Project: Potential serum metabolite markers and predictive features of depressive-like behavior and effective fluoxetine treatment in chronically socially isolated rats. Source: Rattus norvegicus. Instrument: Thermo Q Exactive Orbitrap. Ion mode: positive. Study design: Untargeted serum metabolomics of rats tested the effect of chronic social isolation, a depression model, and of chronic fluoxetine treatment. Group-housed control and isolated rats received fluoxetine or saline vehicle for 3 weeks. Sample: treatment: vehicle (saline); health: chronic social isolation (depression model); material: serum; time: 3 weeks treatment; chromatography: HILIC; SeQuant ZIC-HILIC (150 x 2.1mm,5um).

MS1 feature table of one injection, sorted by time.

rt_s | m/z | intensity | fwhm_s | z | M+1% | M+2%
398 | 220.0812 | 7.8e4 | 43 | - | - | -
398 | 120.0653 | 7.5e4 | 30 | - | - | -
398 | 190.0412 | 6.6e4 | 20 | - | - | -
398 | 216.0685 | 6.3e4 | 20 | - | - | -
398 | 168.0565 | 6.0e4 | 30 | - | - | -
398 | 184.9851 | 5.6e4 | 43 | - | - | -
398 | 165.0097 | 5.0e4 | 40 | - | - | -
398 | 130.0609 | 3.9e4 | 122 | - | - | -
398 | 122.0598 | 3.8e4 | 56 | - | - | -
401 | 236.0831 | 1.5e6 | 20 | 1 | 14 | 27
401 | 120.0805 | 9.9e5 | 26 | - | - | -
401 | 116.0618 | 9.5e5 | 16 | 1 | 9 | -
401 | 117.0696 | 9.4e5 | 20 | 1 | 10 | -
401 | 241.0759 | 8.9e5 | 13 | - | - | -
401 | 179.0254 | 8.7e5 | 16 | 1 | 14 | 32
401 | 116.0704 | 8.4e5 | 162 | - | - | -
401 | 463.1650 | 6.1e5 | 13 | - | - | -
401 | 60.0185 | 5.6e5 | 16 | - | - | -
401 | 74.0963 | 5.3e5 | 23 | - | - | -
401 | 200.1641 | 5.2e5 | 23 | - | - | -
401 | 224.0945 | 5.1e5 | 13 | - | - | -
401 | 213.1227 | 4.8e5 | 16 | - | - | -
401 | 170.0722 | 4.6e5 | 16 | - | - | -
401 | 64.0158 | 4.1e5 | 33 | - | - | -
401 | 182.0960 | 4.0e5 | 16 | - | - | -
401 | 204.0571 | 3.9e5 | 16 | - | - | -
401 | 312.2159 | 3.9e5 | 16 | - | - | -
401 | 246.0671 | 3.1e5 | 20 | - | - | -
401 | 243.0728 | 2.9e5 | 13 | - | - | -
401 | 242.0650 | 2.9e5 | 20 | - | - | -
401 | 149.0149 | 2.7e5 | 16 | - | - | -
401 | 127.0387 | 2.7e5 | 40 | - | - | -
401 | 303.0701 | 2.5e5 | 40 | - | - | -
401 | 312.1102 | 2.3e5 | 29 | - | - | -
401 | 456.3309 | 2.2e5 | 13 | - | - | -
401 | 60.5178 | 2.0e5 | 16 | - | - | -
401 | 465.1615 | 1.9e5 | 13 | - | - | -
401 | 242.0881 | 1.8e5 | 16 | - | - | -
401 | 156.0805 | 1.8e5 | 20 | - | - | -
401 | 194.0728 | 1.7e5 | 16 | - | - | -
401 | 542.1410 | 1.6e5 | 20 | - | - | -
401 | 154.0228 | 1.5e5 | 16 | - | - | -
401 | 597.1821 | 1.5e5 | 13 | - | - | -
401 | 167.0255 | 1.5e5 | 13 | - | - | -
401 | 164.0198 | 1.3e5 | 13 | - | - | -
401 | 129.1043 | 1.3e5 | 23 | - | - | -
401 | 206.0541 | 1.2e5 | 13 | - | - | -
401 | 213.9824 | 1.1e5 | 16 | - | - | -
401 | 141.1019 | 1.1e5 | 26 | - | - | -
401 | 171.0757 | 1.1e5 | 20 | - | - | -
401 | 489.7955 | 1.0e5 | 20 | - | - | -
401 | 435.2045 | 9.7e4 | 16 | - | - | -
401 | 264.0776 | 9.2e4 | 16 | - | - | -
401 | 289.1538 | 8.4e4 | 16 | - | - | -
401 | 122.0267 | 8.4e4 | 26 | - | - | -
401 | 106.0649 | 6.8e4 | 16 | - | - | -
401 | 257.1124 | 6.8e4 | 33 | - | - | -
401 | 103.0540 | 5.5e4 | 36 | - | - | -
401 | 101.0724 | 4.6e4 | 43 | - | - | -
401 | 214.1433 | 3.6e4 | 56 | - | - | -
404 | 457.1836 | 1.5e6 | 13 | - | - | -
404 | 218.1131 | 8.5e5 | 13 | - | - | -
404 | 84.0805 | 7.8e5 | 39 | - | - | -
404 | 184.0634 | 7.3e5 | 13 | - | - | -
404 | 286.2003 | 6.5e5 | 10 | - | - | -
404 | 201.0866 | 5.4e5 | 13 | 1 | 14 | -
404 | 216.1590 | 5.1e5 | 10 | - | - | -
404 | 159.0761 | 4.6e5 | 13 | - | - | -
404 | 188.1276 | 2.9e5 | 16 | - | - | -
404 | 158.1172 | 2.5e5 | 16 | - | - | -
404 | 321.1257 | 2.2e5 | 10 | - | - | -
404 | 171.1488 | 2.0e5 | 82 | - | - | -
404 | 83.0680 | 1.9e5 | 36 | - | - | -
404 | 83.0399 | 1.4e5 | 30 | - | - | -
404 | 368.4238 | 1.0e5 | 56 | - | - | -
404 | 240.1194 | 1.0e5 | 26 | - | - | -
404 | 69.0447 | 8.9e4 | 20 | - | - | -
404 | 310.2002 | 8.0e4 | 13 | - | - | -
404 | 114.0548 | 7.6e4 | 33 | - | - | -
404 | 139.1115 | 7.2e4 | 23 | - | - | -
404 | 83.0755 | 6.1e4 | 79 | - | - | -
404 | 489.8147 | 5.9e4 | 23 | - | - | -
404 | 201.9906 | 5.6e4 | 39 | - | - | -
404 | 103.0630 | 5.6e4 | 33 | - | - | -
404 | 172.9560 | 5.3e4 | 39 | - | - | -
404 | 182.0089 | 5.1e4 | 99 | - | - | -
408 | 274.2005 | 3.0e5 | 23 | - | - | -
408 | 83.0516 | 1.9e5 | 36 | - | - | -
408 | 409.1782 | 1.8e5 | 13 | - | - | -
408 | 271.0917 | 1.7e5 | 13 | - | - | -
408 | 308.1848 | 1.4e5 | 10 | - | - | -
408 | 272.1848 | 1.3e5 | 30 | - | - | -
411 | 776.5567 | 8.6e5 | 10 | 1 | 47 | -
411 | 302.2140 | 8.2e5 | 13 | - | - | -
411 | 130.0860 | 5.5e5 | 116 | - | - | -
411 | 804.5885 | 3.1e5 | 10 | - | - | -
411 | 806.6035 | 2.5e5 | 10 | - | - | -
411 | 274.1101 | 1.4e5 | 17 | - | - | -
414 | 302.3044 | 1.1e6 | 10 | - | - | -
414 | 748.5258 | 1.0e6 | 13 | - | - | -
414 | 780.5879 | 6.2e5 | 13 | 1 | 58 | -
414 | 778.5711 | 4.3e5 | 13 | - | - | -
414 | 808.6185 | 2.3e5 | 13 | 1 | 47 | -
414 | 766.5711 | 8.3e4 | 13 | - | - | -
414 | 369.3511 | 7.5e4 | 46 | - | - | -
414 | 140.1068 | 6.3e4 | 13 | - | - | -
418 | 724.5256 | 1.1e6 | 10 | 1 | 52 | -
418 | 516.2977 | 8.0e5 | 13 | - | - | -
418 | 300.1983 | 8.0e5 | 10 | - | - | -
418 | 262.1277 | 5.2e5 | 17 | - | - | -
418 | 286.1520 | 4.5e5 | 20 | - | - | -
418 | 298.1138 | 2.7e5 | 13 | - | - | -
418 | 340.1016 | 1.9e5 | 10 | - | - | -
418 | 160.0965 | 1.9e5 | 17 | - | - | -
418 | 83.0801 | 1.4e5 | 50 | - | - | -
418 | 216.1226 | 8.9e4 | 43 | - | - | -
418 | 244.1173 | 8.4e4 | 17 | - | - | -
418 | 651.5318 | 6.2e4 | 13 | - | - | -
418 | 391.2829 | 5.5e4 | 59 | - | - | -
421 | 627.5330 | 1.4e6 | 20 | 1 | 46 | 11
421 | 768.5513 | 1.4e6 | 13 | 1 | 47 | -
421 | 84.0572 | 1.3e6 | 13 | - | - | -
421 | 258.1692 | 7.7e5 | 17 | 1 | 16 | -
421 | 887.5613 | 6.2e5 | 20 | 1 | 48 | 18
421 | 274.1827 | 4.6e5 | 13 | - | - | -
421 | 766.5348 | 3.5e5 | 20 | 1 | 66 | -
421 | 890.5725 | 2.0e5 | 17 | 1 | 44 | -
421 | 114.0911 | 1.9e5 | 96 | - | - | -
421 | 145.0492 | 1.1e5 | 93 | - | - | -
421 | 613.5171 | 7.8e4 | 17 | - | - | -
421 | 391.3389 | 6.1e4 | 23 | - | - | -
424 | 876.5568 | 1.4e6 | 17 | 1 | 53 | 29
424 | 599.5018 | 7.3e5 | 13 | 1 | 48 | -
424 | 740.5201 | 7.1e5 | 13 | 1 | 43 | -
424 | 754.5686 | 5.4e5 | 20 | 1 | 50 | 21
424 | 726.5401 | 4.9e5 | 13 | 1 | 43 | -
424 | 742.5351 | 4.7e5 | 13 | - | - | -
424 | 179.0617 | 4.1e5 | 17 | - | - | -
424 | 209.0537 | 3.6e5 | 20 | - | - | -
424 | 859.5290 | 2.7e5 | 20 | 1 | 47 | -
424 | 225.0673 | 2.7e5 | 10 | - | - | -
424 | 625.5173 | 2.5e5 | 23 | 1 | 36 | -
424 | 782.6009 | 2.3e5 | 17 | 1 | 39 | -
424 | 702.5403 | 1.8e5 | 23 | - | - | -
424 | 208.0600 | 1.5e5 | 17 | - | - | -
424 | 728.5563 | 1.4e5 | 13 | - | - | -
424 | 181.0588 | 1.3e5 | 17 | - | - | -
424 | 466.3516 | 1.2e5 | 13 | - | - | -
424 | 61.0412 | 1.2e5 | 23 | - | - | -
424 | 810.6321 | 1.0e5 | 20 | - | - | -
424 | 189.0462 | 6.5e4 | 40 | - | - | -
424 | 198.1122 | 3.6e4 | 23 | - | - | -
424 | 83.0824 | 3.5e4 | 23 | - | - | -
428 | 84.0806 | 1.3e6 | 46 | - | - | -
428 | 744.5516 | 1.2e6 | 13 | 1 | 50 | -
428 | 716.5205 | 1.0e6 | 10 | 1 | 44 | 21
428 | 301.1385 | 7.2e5 | 13 | - | - | -
428 | 442.3515 | 5.2e5 | 13 | 1 | 24 | -
428 | 444.3673 | 4.3e5 | 13 | - | - | -
428 | 796.5826 | 2.8e5 | 17 | 1 | 47 | -
428 | 792.5512 | 1.8e5 | 23 | 1 | 51 | -
428 | 601.5171 | 1.7e5 | 20 | 1 | 38 | -
428 | 794.5663 | 1.4e5 | 27 | - | - | -
428 | 248.1233 | 1.3e5 | 10 | - | - | -
428 | 108.0572 | 1.2e5 | 17 | - | - | -
428 | 61.0479 | 7.6e4 | 106 | - | - | -
428 | 61.0413 | 7.1e4 | 86 | - | - | -
431 | 279.1695 | 1.4e6 | 10 | - | - | -
431 | 852.5570 | 1.4e6 | 13 | 1 | 49 | 19
431 | 275.1746 | 1.4e6 | 13 | 1 | 20 | -
431 | 74.0963 | 1.2e6 | 69 | - | - | -
431 | 100.1118 | 1.1e6 | 13 | - | - | -
431 | 880.5881 | 8.8e5 | 17 | 1 | 46 | 13
431 | 575.5016 | 7.4e5 | 13 | 1 | 37 | -
431 | 885.5461 | 6.0e5 | 17 | 1 | 50 | -
431 | 603.5334 | 5.9e5 | 17 | 1 | 34 | -
431 | 416.3360 | 4.4e5 | 13 | - | - | -
431 | 440.3360 | 3.8e5 | 13 | - | - | -
431 | 764.5200 | 3.8e5 | 23 | 1 | 52 | -
431 | 835.5300 | 3.6e5 | 13 | 1 | 53 | -
431 | 414.3205 | 2.7e5 | 13 | - | - | -
431 | 857.5143 | 2.3e5 | 13 | - | - | -
431 | 246.2053 | 2.3e5 | 13 | - | - | -
431 | 134.0809 | 2.2e5 | 13 | - | - | -
431 | 83.0685 | 2.1e5 | 27 | - | - | -
431 | 330.2266 | 2.0e5 | 16 | - | - | -
431 | 863.5616 | 1.8e5 | 17 | 1 | 49 | -
431 | 87.0914 | 1.5e5 | 13 | - | - | -
431 | 160.0754 | 1.2e5 | 10 | - | - | -
431 | 730.5707 | 1.2e5 | 13 | - | - | -
431 | 577.5168 | 1.1e5 | 13 | - | - | -
431 | 226.0895 | 8.0e4 | 20 | - | - | -
431 | 866.5723 | 7.2e4 | 13 | - | - | -
431 | 754.5343 | 6.0e4 | 17 | - | - | -
431 | 384.3459 | 5.3e4 | 40 | - | - | -
434 | 174.1234 | 7.8e5 | 13 | 1 | 20 | -
434 | 152.1067 | 3.1e5 | 13 | - | - | -
434 | 386.2890 | 3.0e5 | 13 | - | - | -
434 | 187.0961 | 1.7e5 | 13 | - | - | -
434 | 412.3047 | 1.6e5 | 13 | - | - | -
434 | 772.5807 | 1.2e5 | 16 | - | - | -
434 | 465.2043 | 8.6e4 | 33 | - | - | -
434 | 211.1089 | 3.7e4 | 20 | - | - | -
437 | 117.1101 | 1.4e6 | 10 | - | - | -
437 | 99.0803 | 6.4e5 | 10 | - | - | -
437 | 318.1241 | 6.0e5 | 16 | - | - | -
437 | 202.1434 | 3.1e5 | 16 | - | - | -
437 | 154.0608 | 1.6e5 | 10 | - | - | -
437 | 294.0997 | 1.5e5 | 16 | - | - | -
437 | 83.0401 | 1.5e5 | 106 | - | - | -
437 | 192.0684 | 1.4e5 | 16 | - | - | -
437 | 200.1642 | 1.1e5 | 13 | - | - | -
437 | 795.5685 | 5.2e4 | 23 | - | - | -
437 | 276.0896 | 5.2e4 | 20 | - | - | -
437 | 573.4860 | 4.6e4 | 13 | - | - | -
437 | 239.0960 | 3.1e4 | 26 | - | - | -
441 | 244.1537 | 1.4e6 | 13 | - | - | -
441 | 110.0198 | 7.0e5 | 53 | - | - | -
441 | 770.5671 | 3.7e5 | 13 | - | - | -
441 | 388.3048 | 2.7e5 | 13 | - | - | -
441 | 340.1019 | 2.0e5 | 16 | - | - | -
441 | 299.1381 | 1.8e5 | 16 | - | - | -
441 | 883.5301 | 1.0e5 | 20 | 1 | 47 | -
441 | 798.5943 | 7.1e4 | 16 | - | - | -
441 | 112.0178 | 4.0e4 | 36 | - | - | -
444 | 166.0529 | 1.4e6 | 13 | - | - | -
444 | 144.9819 | 1.4e6 | 73 | - | - | -
444 | 224.0946 | 1.3e6 | 10 | - | - | -
444 | 267.1442 | 1.0e6 | 17 | - | - | -
444 | 342.3356 | 6.1e5 | 60 | 1 | 24 | -
444 | 316.2109 | 5.3e5 | 10 | - | - | -
444 | 328.2108 | 4.5e5 | 23 | 1 | 16 | -
444 | 88.0755 | 4.1e5 | 46 | - | - | -
444 | 186.1485 | 3.9e5 | 13 | - | - | -
444 | 360.2734 | 3.6e5 | 13 | - | - | -
444 | 174.1122 | 3.3e5 | 13 | - | - | -
444 | 346.2215 | 2.9e5 | 10 | - | - | -
444 | 358.2575 | 2.3e5 | 13 | - | - | -
444 | 364.1379 | 1.8e5 | 17 | - | - | -
444 | 390.3356 | 1.7e5 | 86 | - | - | -
444 | 85.0275 | 1.5e5 | 23 | - | - | -
444 | 368.3515 | 1.4e5 | 17 | - | - | -
444 | 228.1953 | 1.3e5 | 30 | - | - | -
444 | 181.9879 | 1.3e5 | 40 | - | - | -
444 | 256.2991 | 1.2e5 | 69 | - | - | -
444 | 88.1118 | 9.0e4 | 56 | - | - | -
444 | 124.0755 | 8.1e4 | 40 | - | - | -
444 | 206.0841 | 7.7e4 | 26 | - | - | -
444 | 747.5685 | 7.4e4 | 23 | - | - | -
444 | 135.0914 | 7.1e4 | 13 | - | - | -
444 | 153.1019 | 4.9e4 | 17 | - | - | -
444 | 213.9824 | 4.9e4 | 20 | - | - | -
444 | 285.3336 | 4.7e4 | 33 | - | - | -
444 | 201.9905 | 4.7e4 | 30 | - | - | -
444 | 170.0808 | 4.4e4 | 33 | - | - | -
444 | 356.3513 | 4.3e4 | 125 | - | - | -
444 | 338.3406 | 4.0e4 | 36 | - | - | -
444 | 103.9551 | 3.9e4 | 20 | - | - | -
447 | 233.1519 | 4.1e5 | 10 | - | - | -
447 | 85.0279 | 3.4e5 | 13 | - | - | -
447 | 173.0806 | 3.4e5 | 10 | - | - | -
447 | 832.5094 | 1.6e5 | 13 | 1 | 55 | -
447 | 83.0440 | 7.0e4 | 66 | - | - | -
447 | 254.1368 | 4.6e4 | 20 | - | - | -
447 | 300.1798 | 4.4e4 | 20 | - | - | -
451 | 232.1443 | 5.3e5 | 13 | - | - | -
451 | 134.1173 | 4.7e5 | 13 | - | - | -
451 | 223.0518 | 1.4e5 | 10 | - | - | -
451 | 174.1486 | 1.0e5 | 17 | - | - | -
451 | 256.1090 | 1.0e5 | 17 | - | - | -
451 | 810.5262 | 8.4e4 | 13 | - | - | -
451 | 132.5310 | 5.6e4 | 40 | - | - | -
451 | 222.1483 | 3.6e4 | 30 | - | - | -
454 | 812.5412 | 9.0e5 | 13 | 1 | 45 | -
454 | 356.2421 | 7.0e5 | 13 | - | - | -
454 | 335.0210 | 5.4e5 | 17 | - | - | -
454 | 414.9777 | 5.3e5 | 17 | - | - | -
454 | 258.1342 | 3.2e5 | 23 | - | - | -
454 | 431.0963 | 3.2e5 | 10 | - | - | -
454 | 413.1405 | 1.9e5 | 13 | - | - | -
454 | 432.0040 | 1.8e5 | 13 | - | - | -
454 | 154.0859 | 1.1e5 | 26 | - | - | -
454 | 83.0811 | 1.0e5 | 16 | - | - | -
454 | 126.0217 | 7.6e4 | 17 | - | - | -
454 | 226.0115 | 6.5e4 | 36 | - | - | -
454 | 205.0167 | 6.5e4 | 60 | - | - | -
454 | 217.1331 | 5.0e4 | 26 | - | - | -
454 | 123.0803 | 3.5e4 | 33 | - | - | -
457 | 476.2760 | 9.3e5 | 20 | 1 | 23 | -
457 | 459.2495 | 7.8e5 | 23 | 1 | 23 | -
457 | 146.0598 | 3.9e5 | 13 | - | - | -
457 | 332.2428 | 3.7e5 | 13 | - | - | -
457 | 184.1329 | 2.2e5 | 13 | - | - | -
457 | 441.2389 | 2.2e5 | 23 | 1 | 30 | -
457 | 190.1433 | 1.9e5 | 10 | - | - | -
457 | 371.1438 | 1.5e5 | 16 | - | - | -
457 | 220.0997 | 1.4e5 | 16 | - | - | -
457 | 287.2361 | 1.1e5 | 20 | - | - | -
457 | 110.5215 | 1.0e5 | 26 | - | - | -
457 | 111.0200 | 8.1e4 | 57 | - | - | -
457 | 210.1120 | 6.9e4 | 30 | - | - | -
457 | 98.9840 | 6.7e4 | 53 | - | - | -
457 | 79.0415 | 6.3e4 | 172 | - | - | -
457 | 133.0630 | 3.6e4 | 125 | - | - | -
457 | 198.1123 | 3.1e4 | 16 | - | - | -
457 | 209.1379 | 3.0e4 | 23 | - | - | -
457 | 110.5189 | 2.9e4 | 16 | - | - | -
461 | 173.0917 | 1.3e6 | 26 | 1 | 9 | -
461 | 84.0806 | 1.3e6 | 57 | - | - | -
461 | 194.1172 | 1.0e6 | 13 | 1 | 17 | -
461 | 158.1536 | 8.6e5 | 10 | - | - | -
461 | 72.0807 | 4.3e5 | 86 | - | - | -
461 | 84.0442 | 3.9e5 | 113 | - | - | -
461 | 435.2495 | 3.3e5 | 16 | 1 | 22 | -
461 | 200.1277 | 3.2e5 | 13 | - | - | -
461 | 342.1901 | 2.4e5 | 10 | - | - | -
461 | 330.2267 | 1.9e5 | 13 | - | - | -
461 | 156.0652 | 1.4e5 | 26 | - | - | -
461 | 156.0718 | 9.0e4 | 43 | - | - | -
461 | 109.0222 | 9.0e4 | 46 | - | - | -
461 | 124.0998 | 7.5e4 | 87 | - | - | -
461 | 140.0104 | 7.5e4 | 59 | - | - | -
461 | 151.0962 | 7.4e4 | 49 | - | - | -
461 | 75.0997 | 7.3e4 | 73 | - | - | -
461 | 180.0652 | 7.2e4 | 16 | - | - | -
461 | 127.0863 | 7.1e4 | 23 | - | - | -
461 | 126.0660 | 6.8e4 | 16 | - | - | -
461 | 274.1642 | 6.2e4 | 40 | - | - | -
461 | 169.0969 | 5.0e4 | 36 | - | - | -
461 | 481.2315 | 4.8e4 | 13 | - | - | -
461 | 165.1020 | 4.0e4 | 23 | - | - | -
461 | 212.1488 | 3.8e4 | 43 | - | - | -
461 | 177.0866 | 3.2e4 | 23 | - | - | -
464 | 222.0967 | 1.5e6 | 13 | - | - | -
464 | 186.0757 | 1.2e6 | 13 | - | - | -
464 | 269.0947 | 1.2e6 | 10 | - | - | -
464 | 123.0550 | 9.1e5 | 36 | 1 | 6 | -
464 | 128.0703 | 8.4e5 | 13 | - | - | -
464 | 144.0652 | 8.0e5 | 13 | - | - | -
464 | 156.1016 | 5.5e5 | 13 | - | - | -
464 | 452.2760 | 3.7e5 | 20 | 1 | 22 | -
464 | 356.1329 | 3.7e5 | 13 | - | - | -
464 | 244.0785 | 3.5e5 | 13 | - | - | -
464 | 311.1592 | 3.5e5 | 13 | - | - | -
464 | 123.0852 | 3.3e5 | 56 | - | - | -
464 | 126.0547 | 3.2e5 | 26 | - | - | -
464 | 257.9316 | 3.0e5 | 13 | - | - | -
464 | 259.9296 | 2.5e5 | 16 | - | - | -
464 | 256.1172 | 2.1e5 | 13 | - | - | -
464 | 417.2390 | 2.0e5 | 16 | 1 | 24 | -
464 | 168.0651 | 1.7e5 | 13 | - | - | -
464 | 284.3302 | 1.7e5 | 106 | - | - | -
464 | 216.9052 | 1.3e5 | 16 | - | - | -
464 | 180.1016 | 1.1e5 | 26 | - | - | -
464 | 124.0391 | 1.1e5 | 92 | - | - | -
464 | 218.9032 | 1.1e5 | 13 | - | - | -
464 | 94.0650 | 1.0e5 | 13 | - | - | -
464 | 393.2387 | 9.7e4 | 13 | - | - | -
464 | 152.0702 | 7.9e4 | 30 | - | - | -
464 | 162.0758 | 7.8e4 | 43 | - | - | -
464 | 142.0860 | 7.1e4 | 33 | - | - | -
464 | 76.0392 | 6.9e4 | 109 | - | - | -
464 | 125.1071 | 6.9e4 | 53 | - | - | -
464 | 184.0965 | 6.7e4 | 10 | - | - | -
464 | 264.1068 | 5.9e4 | 13 | - | - | -
464 | 239.1483 | 5.3e4 | 36 | - | - | -
464 | 112.0755 | 4.8e4 | 43 | - | - | -
464 | 457.2326 | 4.7e4 | 13 | - | - | -
464 | 136.0755 | 4.1e4 | 33 | - | - | -
467 | 110.0198 | 1.2e6 | 47 | - | - | -
467 | 130.1224 | 8.8e5 | 13 | - | - | -
467 | 312.8869 | 5.5e5 | 10 | - | - | -
467 | 73.0759 | 5.4e5 | 13 | - | - | -
467 | 310.8890 | 5.2e5 | 10 | - | - | -
467 | 605.7428 | 4.9e5 | 10 | - | - | -
467 | 130.1588 | 4.8e5 | 66 | - | - | -
467 | 102.1275 | 4.1e5 | 56 | - | - | -
467 | 144.0805 | 3.6e5 | 13 | - | - | -
467 | 366.3356 | 3.4e5 | 23 | 1 | 23 | -
467 | 607.7401 | 3.1e5 | 13 | - | - | -
467 | 158.1172 | 3.0e5 | 13 | - | - | -
467 | 370.3668 | 2.9e5 | 20 | 1 | 20 | -
467 | 141.1132 | 1.8e5 | 43 | - | - | -
467 | 69.0447 | 1.7e5 | 36 | - | - | -
467 | 188.1277 | 1.7e5 | 30 | - | - | -
467 | 109.5213 | 1.2e5 | 86 | - | - | -
467 | 429.3713 | 1.2e5 | 76 | - | - | -
467 | 89.5065 | 1.1e5 | 40 | - | - | -
467 | 132.0553 | 8.6e4 | 129 | - | - | -
470 | 181.1080 | 1.4e6 | 10 | - | - | -
470 | 399.3569 | 7.2e5 | 10 | - | - | -
470 | 231.1699 | 5.4e5 | 13 | - | - | -
470 | 361.2726 | 2.6e5 | 23 | 1 | 31 | -
470 | 230.1380 | 1.3e5 | 10 | - | - | -
470 | 110.5215 | 1.1e5 | 20 | - | - | -
470 | 60.0558 | 8.3e4 | 46 | - | - | -
470 | 97.0758 | 5.1e4 | 33 | - | - | -
470 | 159.1238 | 4.3e4 | 46 | - | - | -
470 | 371.3146 | 3.9e4 | 73 | - | - | -
474 | 143.1177 | 7.8e5 | 13 | - | - | -
